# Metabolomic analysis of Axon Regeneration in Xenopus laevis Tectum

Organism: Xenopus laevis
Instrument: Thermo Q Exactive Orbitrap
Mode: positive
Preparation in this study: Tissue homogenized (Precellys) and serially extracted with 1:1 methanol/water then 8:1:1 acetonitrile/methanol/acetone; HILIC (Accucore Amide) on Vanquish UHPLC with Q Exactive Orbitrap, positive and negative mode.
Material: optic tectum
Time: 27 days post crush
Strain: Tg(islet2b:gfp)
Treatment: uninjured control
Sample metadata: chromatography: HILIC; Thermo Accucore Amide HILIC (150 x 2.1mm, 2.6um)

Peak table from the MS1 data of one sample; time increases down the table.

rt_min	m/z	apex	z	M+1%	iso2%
2.56	478.291	3.3e5	1	29	35
2.56	296.242	3.1e5	-	-	-
2.56	233.200	3.0e5	-	-	-
2.56	328.232	3.0e5	1	19	-
2.56	318.278	2.6e5	-	-	-
2.56	348.325	2.6e5	1	21	-
2.56	462.240	2.6e5	-	-	-
2.56	337.145	2.5e5	-	-	-
2.56	277.077	2.3e5	-	-	-
2.56	312.288	2.2e5	-	-	-
2.56	132.102	2.2e5	-	-	-
2.56	252.143	2.1e5	-	-	-
2.56	263.088	2.1e5	-	-	-
2.56	312.215	2.1e5	-	-	-
2.56	353.144	2.0e5	-	-	-
2.56	326.377	1.9e5	-	-	-
2.56	608.383	1.9e5	1	38	-
2.56	366.291	1.9e5	-	-	-
2.56	257.178	1.9e5	-	-	-
2.56	195.149	1.8e5	-	-	-
2.56	273.166	1.7e5	-	-	-
2.56	270.278	1.7e5	-	-	-
2.56	368.424	1.7e5	-	-	-
2.56	285.327	1.6e5	-	-	-
2.56	338.259	1.6e5	-	-	-
2.56	378.196	1.3e5	-	-	-
2.56	322.134	1.3e5	-	-	-
2.56	524.314	1.3e5	-	-	-
2.56	230.247	1.2e5	-	-	-
2.56	312.361	1.2e5	-	-	-
2.56	334.286	1.2e5	-	-	-
2.56	472.361	1.2e5	-	-	-
2.56	217.077	1.2e5	-	-	-
2.56	242.283	1.2e5	-	-	-
2.56	144.138	1.1e5	-	-	-
2.56	286.309	1.1e5	-	-	-
2.56	295.087	1.1e5	-	-	-
2.56	374.340	1.0e5	-	-	-
2.56	280.190	1.0e5	-	-	-
2.56	336.273	9.8e4	-	-	-
2.56	316.320	9.8e4	-	-	-
2.56	648.377	9.4e4	-	-	-
2.56	557.177	9.0e4	-	-	-
2.56	91.054	8.9e4	-	-	-
2.56	153.138	8.8e4	-	-	-
2.56	692.404	8.8e4	-	-	-
2.56	272.294	8.7e4	-	-	-
2.58	79.990	1.9e5	-	-	-
2.58	83.068	1.1e5	-	-	-
2.61	167.154	7.5e5	-	-	-
2.61	199.000	5.5e5	-	-	-
2.61	118.086	5.5e5	-	-	-
2.61	196.003	3.8e5	-	-	-
2.61	237.030	1.3e5	-	-	-
2.61	115.086	1.2e5	-	-	-
2.61	117.102	1.0e5	-	-	-
2.61	212.985	8.4e4	-	-	-
2.63	72.081	5.5e5	-	-	-
2.65	67.030	1.6e5	-	-	-
2.66	215.125	1.2e5	-	-	-
2.68	69.045	5.5e5	1	3	-
2.68	83.056	3.6e5	-	-	-
2.75	328.320	1.1e5	-	-	-
2.77	196.154	8.6e4	-	-	-
2.79	139.122	1.3e6	1	10	-
2.79	115.123	1.2e6	-	-	-
2.79	268.211	1.2e6	1	11	-
2.79	273.166	1.1e6	-	-	-
2.79	217.104	1.0e6	-	-	-
2.79	88.112	9.9e5	-	-	-
2.79	284.206	9.8e5	1	11	-
2.79	102.128	9.1e5	-	-	-
2.79	101.107	8.2e5	-	-	-
2.79	182.190	7.6e5	-	-	-
2.79	153.138	7.1e5	-	-	-
2.79	146.980	6.7e5	-	-	-
2.79	296.242	5.8e5	-	-	-
2.79	328.232	4.5e5	1	9	-
2.79	116.107	4.4e5	-	-	-
2.79	129.102	3.6e5	-	-	-
2.79	114.128	3.6e5	-	-	-
2.79	115.086	3.4e5	-	-	-
2.79	168.122	3.3e5	-	-	-
2.79	143.117	3.2e5	-	-	-
2.79	136.112	3.1e5	-	-	-
2.79	155.117	3.0e5	-	-	-
2.79	169.133	3.0e5	-	-	-
2.79	83.056	2.9e5	-	-	-
2.79	326.252	2.8e5	-	-	-
2.79	210.169	2.8e5	-	-	-
2.79	196.205	2.6e5	-	-	-
2.79	117.102	2.5e5	-	-	-
2.79	130.122	2.3e5	-	-	-
2.79	202.179	2.0e5	-	-	-
2.79	151.096	2.0e5	-	-	-
2.79	144.138	1.9e5	-	-	-
2.79	127.086	1.6e5	-	-	-
2.79	155.154	1.5e5	-	-	-
2.79	171.148	1.4e5	-	-	-
2.79	123.091	1.3e5	-	-	-
2.79	157.133	1.2e5	-	-	-
2.79	153.102	1.1e5	-	-	-
2.79	182.138	1.1e5	-	-	-
2.79	157.097	9.5e4	-	-	-
2.79	378.356	8.8e4	-	-	-
2.79	160.096	8.6e4	-	-	-
2.80	215.125	3.3e5	-	-	-
2.80	134.081	2.3e5	-	-	-
2.80	432.236	1.9e5	-	-	-
2.80	237.029	1.7e5	-	-	-
2.80	680.478	9.7e4	-	-	-
2.82	440.408	3.8e5	-	-	-
2.82	233.174	3.1e5	1	18	-
2.82	193.143	1.4e5	-	-	-
2.82	77.071	1.2e5	-	-	-
2.82	648.377	8.5e4	-	-	-
2.84	208.117	6.2e5	-	-	-
2.84	139.050	3.4e5	-	-	-
2.84	148.096	3.3e5	-	-	-
2.84	608.383	2.4e5	-	-	-
2.84	278.232	1.5e5	-	-	-
2.84	285.327	1.5e5	-	-	-
2.84	382.366	1.4e5	-	-	-
2.84	462.240	1.3e5	-	-	-
2.84	416.226	1.3e5	-	-	-
2.84	130.086	1.0e5	-	-	-
2.84	709.512	8.4e4	-	-	-
2.86	330.226	8.2e5	1	17	-
2.86	394.351	1.2e5	-	-	-
2.86	91.054	1.2e5	-	-	-
2.86	565.360	9.1e4	-	-	-
2.86	692.404	8.4e4	-	-	-
3.05	83.057	3.0e5	-	-	-
3.05	83.068	1.1e5	-	-	-
3.08	272.257	7.8e5	1	17	-
3.08	271.273	5.5e5	-	-	-
3.08	300.289	5.3e5	1	22	18
3.08	336.236	4.5e5	-	-	-
3.08	136.061	4.3e5	-	-	-
3.08	312.216	3.0e5	-	-	-
3.08	277.077	2.9e5	-	-	-
3.08	354.408	2.4e5	-	-	-
3.08	599.388	1.9e5	-	-	-
3.08	347.129	1.7e5	-	-	-
3.08	190.107	1.6e5	-	-	-
3.08	342.263	1.6e5	-	-	-
3.08	472.362	1.6e5	-	-	-
3.08	159.112	1.5e5	-	-	-
3.08	460.252	1.4e5	-	-	-
3.08	613.403	1.4e5	-	-	-
3.08	652.409	1.4e5	-	-	-
3.08	280.190	1.1e5	-	-	-
3.08	358.257	1.1e5	-	-	-
3.08	217.077	1.1e5	-	-	-
3.08	295.087	1.1e5	-	-	-
3.08	226.128	9.5e4	-	-	-
3.08	536.363	9.0e4	-	-	-
3.08	336.242	8.6e4	-	-	-
3.08	174.185	8.5e4	-	-	-
3.10	346.309	9.8e5	1	28	-
3.10	118.086	9.6e5	-	-	-
3.10	388.253	9.5e5	-	-	-
3.10	282.315	8.4e5	1	19	24
3.10	228.268	8.0e5	1	13	-
3.10	388.392	7.3e5	1	34	-
3.10	432.279	7.1e5	1	19	-
3.10	141.138	7.0e5	1	11	-
3.10	130.159	6.9e5	-	-	-
3.10	233.200	6.8e5	-	-	-
3.10	340.392	6.8e5	1	26	-
3.10	314.304	6.4e5	1	22	-
3.10	532.382	5.9e5	1	32	-
3.10	488.356	5.9e5	1	25	-
3.10	312.289	5.8e5	1	17	-
3.10	576.408	5.8e5	1	37	-
3.10	132.102	5.7e5	-	-	-
3.10	299.305	5.6e5	1	25	-
3.10	318.278	5.5e5	1	16	-
3.10	313.320	5.4e5	1	21	-
3.10	348.325	5.2e5	1	27	-
3.10	308.242	5.1e5	1	18	-
3.10	312.361	4.8e5	-	-	-
3.10	326.377	4.7e5	1	23	-
3.10	258.278	4.7e5	-	-	-
3.10	285.289	4.3e5	1	15	-
3.10	353.144	4.2e5	1	26	-
3.10	263.088	4.0e5	-	-	-
3.10	620.435	3.9e5	-	-	-
3.10	610.369	3.9e5	1	32	36
3.10	478.291	3.7e5	1	28	-
3.10	654.395	3.5e5	-	-	-
3.10	270.278	3.5e5	-	-	-
3.10	366.291	3.5e5	1	25	37
3.10	153.138	3.0e5	-	-	-
3.10	374.340	3.0e5	1	25	-
3.10	664.461	2.8e5	1	35	-
3.10	698.421	2.7e5	1	32	26
3.10	195.149	2.5e5	-	-	-
3.10	338.260	2.4e5	-	-	-
3.10	242.283	2.4e5	-	-	-
3.10	285.327	2.4e5	-	-	-
3.10	244.190	2.3e5	-	-	-
3.10	708.487	2.2e5	1	50	-
3.10	91.054	2.2e5	-	-	-
3.10	127.123	1.9e5	-	-	-
3.10	345.230	1.9e5	-	-	-
3.10	334.286	1.8e5	-	-	-
3.10	322.134	1.7e5	-	-	-
3.10	378.197	1.7e5	-	-	-
3.10	230.247	1.7e5	-	-	-
3.10	119.085	1.6e5	-	-	-
3.10	524.314	1.5e5	-	-	-
3.10	567.347	1.5e5	-	-	-
3.10	428.335	1.5e5	-	-	-
3.10	568.340	1.4e5	-	-	-
3.10	376.356	1.4e5	-	-	-
3.10	495.089	1.4e5	-	-	-
3.10	387.086	1.3e5	-	-	-
3.10	336.273	1.3e5	-	-	-
3.10	445.334	1.2e5	-	-	-
3.10	71.082	1.2e5	-	-	-
3.10	286.309	1.1e5	-	-	-
3.10	696.435	1.1e5	-	-	-
3.10	506.323	1.0e5	-	-	-
3.10	214.179	1.0e5	-	-	-
3.10	283.174	9.8e4	-	-	-
3.10	251.204	8.9e4	-	-	-
3.12	88.112	1.3e6	-	-	-
3.12	167.154	1.2e6	-	-	-
3.12	79.990	8.3e5	-	-	-
3.12	217.104	6.8e5	-	-	-
3.12	261.130	5.9e5	-	-	-
3.12	158.153	5.6e5	-	-	-
3.12	305.156	5.3e5	-	-	-
3.12	273.166	5.0e5	-	-	-
3.12	144.138	4.6e5	-	-	-
3.12	296.294	4.6e5	-	-	-
3.12	239.148	4.3e5	-	-	-
3.12	172.169	4.1e5	-	-	-
3.12	186.185	3.4e5	-	-	-
3.12	200.200	2.8e5	-	-	-
3.12	349.182	2.7e5	-	-	-
3.12	87.100	2.7e5	-	-	-
3.12	228.231	2.4e5	-	-	-
3.12	108.058	2.3e5	-	-	-
3.12	214.216	2.3e5	-	-	-
3.12	130.122	2.2e5	-	-	-
3.12	277.113	2.0e5	-	-	-
3.12	330.314	2.0e5	-	-	-
3.12	365.156	1.9e5	-	-	-
3.12	242.247	1.8e5	-	-	-
3.12	272.294	1.7e5	-	-	-
3.12	155.154	1.7e5	-	-	-
3.12	321.130	1.6e5	-	-	-
3.12	277.104	1.5e5	-	-	-
3.12	752.513	1.4e5	-	-	-
3.12	200.164	1.4e5	-	-	-
3.12	409.182	1.4e5	-	-	-
3.12	220.205	1.2e5	-	-	-
3.12	213.152	1.1e5	-	-	-
3.12	372.258	1.1e5	-	-	-
3.12	119.118	1.1e5	-	-	-
3.12	254.159	1.0e5	-	-	-
3.12	128.143	1.0e5	-	-	-
3.12	286.273	1.0e5	-	-	-
3.12	200.237	1.0e5	-	-	-
3.12	291.215	1.0e5	-	-	-
3.12	340.257	1.0e5	-	-	-
3.12	174.148	9.4e4	-	-	-
3.12	212.200	9.3e4	-	-	-
3.12	110.071	9.2e4	-	-	-
3.12	521.334	9.0e4	-	-	-
3.12	435.269	8.8e4	-	-	-
3.12	129.138	8.5e4	-	-	-
3.12	371.091	8.5e4	-	-	-
3.12	160.133	8.4e4	-	-	-
3.14	196.003	4.2e5	-	-	-
3.14	199.000	3.6e5	-	-	-
3.14	554.904	2.5e5	-	-	-
3.14	240.027	1.4e5	-	-	-
3.14	537.876	1.4e5	-	-	-
3.14	200.996	1.3e5	-	-	-
3.15	84.058	7.6e5	-	-	-
3.15	564.888	4.1e5	-	-	-
3.15	578.903	4.1e5	-	-	-
3.15	284.338	3.3e5	-	-	-
3.15	550.872	1.7e5	-	-	-
3.15	540.888	1.6e5	-	-	-
3.15	655.399	1.2e5	-	-	-
3.15	656.392	9.2e4	-	-	-
3.17	212.148	1.3e6	-	-	-
3.17	180.058	1.0e6	1	9	-
3.17	195.122	9.3e5	1	10	-
3.17	460.267	8.6e5	1	26	-
3.17	268.211	7.7e5	1	12	-
3.17	251.184	6.5e5	1	17	-
3.17	111.092	5.9e5	-	-	-
3.17	432.236	5.6e5	1	26	-
3.17	393.284	5.3e5	1	23	-
3.17	421.316	4.9e5	1	23	-
3.17	173.107	4.9e5	1	12	-
3.17	476.305	4.9e5	1	23	-
3.17	71.024	4.8e5	-	-	-
3.17	566.343	4.6e5	-	-	-
3.17	136.050	4.3e5	-	-	-
3.17	440.408	4.0e5	1	34	-
3.17	522.317	4.0e5	1	30	-
3.17	444.330	4.0e5	-	-	-
3.17	179.063	4.0e5	-	-	-
3.17	430.242	3.5e5	-	-	-
3.17	680.478	3.4e5	1	63	-
3.17	520.331	3.4e5	-	-	-
3.17	394.351	3.1e5	-	-	-
3.17	399.249	3.1e5	-	-	-
3.17	400.304	2.7e5	-	-	-
3.17	483.164	2.6e5	-	-	-
3.17	564.357	2.5e5	1	28	-
3.17	468.439	2.5e5	1	29	-
3.17	438.377	2.5e5	-	-	-
3.17	434.265	2.4e5	-	-	-
3.17	336.309	2.2e5	-	-	-
3.17	350.325	2.1e5	1	21	-
3.17	202.179	2.1e5	-	-	-
3.17	410.346	2.0e5	-	-	-
3.17	219.094	2.0e5	-	-	-
3.17	452.320	1.9e5	-	-	-
3.17	380.336	1.9e5	-	-	-
3.17	389.256	1.9e5	-	-	-
3.17	482.403	1.8e5	-	-	-
3.17	224.185	1.8e5	-	-	-
3.17	424.362	1.8e5	-	-	-
3.17	149.082	1.7e5	-	-	-
3.17	299.120	1.6e5	-	-	-
3.17	366.320	1.6e5	-	-	-
3.17	326.252	1.6e5	-	-	-
3.17	526.429	1.5e5	-	-	-
3.17	454.372	1.5e5	-	-	-
3.17	742.447	1.4e5	1	48	-
3.17	449.347	1.4e5	-	-	-
3.17	621.438	1.4e5	-	-	-
3.17	468.388	1.3e5	-	-	-
3.17	352.304	1.3e5	-	-	-
3.17	322.294	1.3e5	-	-	-
3.17	252.019	1.2e5	-	-	-
3.17	143.081	1.2e5	-	-	-
3.17	245.110	1.1e5	-	-	-
3.17	396.331	1.1e5	-	-	-
3.17	440.357	1.1e5	-	-	-
3.17	480.288	1.1e5	-	-	-
3.17	786.473	1.1e5	-	-	-
3.17	405.243	1.1e5	-	-	-
3.17	164.039	1.0e5	-	-	-
3.17	197.094	1.0e5	-	-	-
3.17	570.455	1.0e5	-	-	-
3.17	390.239	1.0e5	-	-	-
3.17	512.414	9.8e4	-	-	-
3.17	221.073	9.4e4	-	-	-
3.19	220.090	5.1e5	-	-	-
3.19	708.509	5.0e5	1	54	-
3.19	100.087	3.5e5	-	-	-
3.19	80.050	2.5e5	-	-	-
3.19	444.307	2.0e5	-	-	-
3.19	96.058	1.1e5	-	-	-
3.19	79.042	1.1e5	-	-	-
3.19	203.995	9.3e4	-	-	-
3.19	393.366	8.4e4	-	-	-
3.19	576.330	8.4e4	-	-	-
3.20	100.039	3.4e5	-	-	-
3.20	95.061	1.9e5	-	-	-
3.22	96.056	4.6e5	-	-	-
3.22	120.055	3.3e5	-	-	-
3.26	607.946	2.1e5	-	-	-
3.26	593.931	1.4e5	-	-	-
3.27	774.540	3.0e5	1	54	-
3.31	146.117	1.2e6	-	-	-
3.31	88.112	5.2e5	-	-	-
3.31	173.107	3.0e5	-	-	-
3.31	460.267	3.0e5	-	-	-
3.31	330.226	2.9e5	-	-	-
3.31	263.088	2.8e5	-	-	-
3.31	172.169	2.5e5	-	-	-
3.31	215.125	2.5e5	-	-	-
3.31	421.316	2.4e5	-	-	-
3.31	144.138	2.3e5	-	-	-
3.31	153.138	2.0e5	-	-	-
3.31	285.327	1.7e5	-	-	-
3.31	155.154	1.4e5	-	-	-
3.31	399.249	1.2e5	-	-	-
3.36	81.046	1.1e5	-	-	-
3.41	250.200	6.3e5	-	-	-
3.41	594.295	9.6e4	-	-	-
3.43	113.107	1.3e6	1	8	-
3.43	300.200	1.3e6	1	13	-
3.43	272.257	1.3e6	1	18	-
3.43	298.346	1.3e6	1	21	-
3.43	344.226	1.3e6	-	-	-
3.43	312.361	1.3e6	1	26	-
3.43	88.112	1.2e6	-	-	-
3.43	256.174	1.1e6	-	-	-
3.43	388.252	1.1e6	-	-	-
